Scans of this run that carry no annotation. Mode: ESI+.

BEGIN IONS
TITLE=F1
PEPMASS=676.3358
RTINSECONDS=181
129.1031 346
185.0883 133
203.1027 340
216.1321 184
230.1137 137
231.0974 319
240.1385 164
258.1412 135
313.1879 203
332.1444 175
359.1495 178
416.1987 171
464.7151 399
465.2263 165
507.2602 262
507.7682 228
508.2643 137
521.2643 999
521.7650 397
522.2706 264
601.2976 141
676.3321 835
END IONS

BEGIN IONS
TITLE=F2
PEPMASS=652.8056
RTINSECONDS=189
129.1019 381
147.1081 103
184.1078 56
209.0919 78
213.0833 79
213.1266 60
215.1413 64
226.1158 206
244.1298 82
258.1440 60
276.1550 60
332.1310 62
344.1259 146
389.2442 80
415.1643 70
444.2062 56
447.1449 61
470.2283 64
528.2660 58
544.2109 111
545.2135 83
652.8043 999
END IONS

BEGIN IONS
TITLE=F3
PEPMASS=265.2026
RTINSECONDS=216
198.1557 75
207.1620 181
214.1698 70
235.1768 152
244.1802 412
245.1832 68
265.2017 999
END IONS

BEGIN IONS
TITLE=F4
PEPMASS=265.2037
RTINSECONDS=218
100.0767 20
105.0727 33
110.0967 18
121.1014 20
131.0841 23
133.0996 31
140.1068 18
145.1085 22
147.1207 18
161.1300 18
198.1548 198
205.1669 20
206.1717 44
207.1618 63
214.1693 37
215.1806 15
235.1737 150
240.1713 18
244.1801 521
245.1856 45
256.1972 63
265.2035 999
END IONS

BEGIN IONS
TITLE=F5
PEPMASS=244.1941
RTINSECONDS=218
95.0844 58
110.0996 64
214.1657 219
223.1733 409
235.1903 84
244.1978 999
END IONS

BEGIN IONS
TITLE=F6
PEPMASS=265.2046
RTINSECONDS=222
100.0764 12
107.0854 11
110.0973 10
112.1128 11
119.0846 10
126.0929 13
140.1053 10
147.1171 10
159.0905 14
161.1322 11
188.0700 12
198.1560 162
206.1718 54
207.1618 74
214.1695 29
215.1756 19
235.1746 118
244.1809 394
245.1825 18
247.1065 10
256.1969 31
265.2050 999
END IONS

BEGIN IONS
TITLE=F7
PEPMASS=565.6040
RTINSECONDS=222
102.0553 17
104.0527 27
129.1029 179
130.0865 16
147.1124 36
185.0910 25
197.1298 18
201.0868 22
209.0910 23
213.0872 70
215.1369 17
226.1203 42
240.1341 63
244.1300 41
247.0753 21
262.1385 57
344.1276 32
355.1612 20
373.1757 22
409.2094 44
415.1660 18
565.6041 999
END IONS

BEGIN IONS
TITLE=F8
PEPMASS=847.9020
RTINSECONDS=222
129.1018 263
213.0899 54
226.1199 127
244.1298 157
245.1340 41
262.1412 61
331.1584 34
355.1633 39
373.1689 34
409.2056 85
410.2092 46
537.3071 81
585.2542 40
661.8173 35
662.8257 38
666.3526 43
725.8780 47
726.3636 45
787.3250 38
829.8771 35
839.3984 41
847.9014 999
END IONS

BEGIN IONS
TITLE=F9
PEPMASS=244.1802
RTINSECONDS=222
117.0576 41
118.0649 347
130.0649 360
132.0797 359
133.0815 51
142.0642 90
144.0813 164
146.0614 458
158.0824 43
159.0909 992
160.0740 62
170.0592 210
183.0952 61
184.0754 85
187.0867 155
188.0709 999
201.1016 671
205.0970 256
211.0854 62
214.1671 91
223.1789 101
229.1002 137
END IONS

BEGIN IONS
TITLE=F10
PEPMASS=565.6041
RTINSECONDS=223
102.0571 53
104.0536 38
129.1026 317
130.0889 30
130.1055 33
147.1138 67
185.0912 34
213.0883 125
215.1396 42
226.1181 86
240.1348 88
243.1324 28
244.1283 45
262.1378 84
344.1274 55
355.1644 36
391.2015 33
405.2166 40
409.2090 63
520.2399 27
537.3069 44
565.6036 999
END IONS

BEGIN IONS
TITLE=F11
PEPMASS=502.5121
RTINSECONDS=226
156.0101 204
159.0919 70
188.0717 99
201.1033 50
229.1006 52
247.1070 175
248.1058 56
254.0594 999
255.0610 194
256.0597 47
276.0396 41
END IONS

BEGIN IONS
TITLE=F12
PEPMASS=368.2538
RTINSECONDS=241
102.0563 534
102.0925 344
115.0740 441
116.1082 498
127.0754 534
144.1020 999
145.1049 445
156.1408 344
289.2016 376
300.2138 396
368.2515 890
END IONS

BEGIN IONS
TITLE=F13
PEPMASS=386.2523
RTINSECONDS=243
116.0697 70
116.1067 112
158.1156 109
386.2523 999
END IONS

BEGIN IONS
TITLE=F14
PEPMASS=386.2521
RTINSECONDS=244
116.0732 62
116.1096 88
127.0779 55
158.1175 212
386.2521 999
END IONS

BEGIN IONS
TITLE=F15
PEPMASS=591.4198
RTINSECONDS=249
129.1035 45
134.0598 48
147.0795 35
150.0523 48
160.0869 73
188.0812 61
189.0873 40
194.0397 32
198.0218 148
199.0253 29
236.0501 34
296.0685 999
297.0707 184
298.0692 73
END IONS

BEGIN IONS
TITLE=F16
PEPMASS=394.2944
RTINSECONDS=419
107.0899 52
392.2742 112
394.2951 999
END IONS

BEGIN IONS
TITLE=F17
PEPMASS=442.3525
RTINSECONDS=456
144.0992 51
442.3525 999
END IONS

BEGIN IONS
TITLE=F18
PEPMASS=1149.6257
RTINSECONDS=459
104.1065 190
313.2650 37
459.2482 199
460.2482 62
461.2578 56
510.3418 43
518.3183 999
519.3254 240
1013.6275 94
1014.6395 77
1149.6194 276
END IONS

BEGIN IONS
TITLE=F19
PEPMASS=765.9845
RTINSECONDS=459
104.1077 212
105.1116 23
146.9803 37
184.0719 129
459.2455 401
460.2480 160
461.2492 27
485.7719 29
486.2708 31
496.3384 44
510.3615 34
515.3138 38
515.8187 22
518.3209 999
519.3209 281
520.3265 67
762.9833 41
763.4731 56
763.9927 36
END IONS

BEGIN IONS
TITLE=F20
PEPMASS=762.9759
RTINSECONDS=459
104.1078 143
105.1093 39
184.0716 181
313.2711 38
459.2458 425
460.2475 164
478.3210 57
496.3411 50
515.3076 37
518.3187 999
519.3187 160
520.3287 35
759.5740 44
762.9739 70
END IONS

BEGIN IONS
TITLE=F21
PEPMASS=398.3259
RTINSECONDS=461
339.2483 39
340.2588 39
396.3128 108
398.3262 999
END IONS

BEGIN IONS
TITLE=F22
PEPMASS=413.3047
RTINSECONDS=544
107.0855 63
121.1029 54
131.0844 39
133.0992 50
147.0827 54
149.0954 63
161.0935 110
169.0983 36
173.0963 69
173.1306 42
175.1104 75
183.1167 48
185.1356 38
203.1460 38
277.2133 63
368.3073 29
395.2946 30
413.3025 999
END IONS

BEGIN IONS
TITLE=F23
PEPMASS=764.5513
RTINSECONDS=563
125.0042 84
146.9798 133
184.0730 999
185.0778 86
705.5000 42
761.5901 49
764.5509 149
END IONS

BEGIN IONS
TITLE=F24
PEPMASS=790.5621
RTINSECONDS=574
95.0836 45
121.1030 51
124.9991 76
146.9814 141
184.0733 999
185.0790 55
186.0793 70
267.2669 54
585.5228 40
603.5334 211
604.5369 99
605.5555 89
606.5515 100
607.5143 73
731.5014 98
732.5095 40
786.5942 39
787.5942 48
788.5507 72
790.5663 323
END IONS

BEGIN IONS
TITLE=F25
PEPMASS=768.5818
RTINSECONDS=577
104.1067 24
124.9992 56
146.9821 116
184.0740 999
185.0759 61
563.5055 29
564.5079 27
628.5346 22
765.5558 26
766.5726 125
768.5793 339
END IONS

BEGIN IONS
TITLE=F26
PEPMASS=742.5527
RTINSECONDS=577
125.0002 89
135.1162 36
146.9827 71
184.0736 999
185.0795 51
265.2505 56
537.4839 45
559.4811 42
603.5416 133
604.5274 36
683.4565 29
739.5460 42
740.5212 39
742.5553 370
END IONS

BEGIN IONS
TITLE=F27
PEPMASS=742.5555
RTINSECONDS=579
124.9992 26
146.9837 154
184.0741 999
185.0761 31
225.2205 29
265.2561 38
413.2623 27
537.4755 42
603.5359 150
604.5403 43
605.5484 42
683.4585 43
740.5188 54
742.5519 386
END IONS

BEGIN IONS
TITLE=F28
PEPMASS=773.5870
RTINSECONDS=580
104.1086 37
125.0037 48
146.9789 58
184.0742 999
185.0779 173
186.0795 88
628.5335 43
769.5902 245
770.5952 124
771.5945 75
773.5856 164
END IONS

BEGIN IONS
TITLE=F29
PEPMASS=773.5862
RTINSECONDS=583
125.0016 73
146.9782 44
184.0730 999
185.0746 185
769.5929 159
770.5928 81
771.5904 56
773.5889 171
END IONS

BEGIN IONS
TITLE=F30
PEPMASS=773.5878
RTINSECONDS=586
125.0008 41
146.9823 52
184.0737 999
185.0767 92
769.5798 127
770.5804 75
771.5789 50
773.5947 162
END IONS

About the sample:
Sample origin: Homo sapiens
Acquired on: maXis
Material: lung tissue
Clinical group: cystic fibrosis
Extract: ethyl acetate:methanol:water 2:2:1
Title: Cystic Fibrosis Human lung tissue
Repository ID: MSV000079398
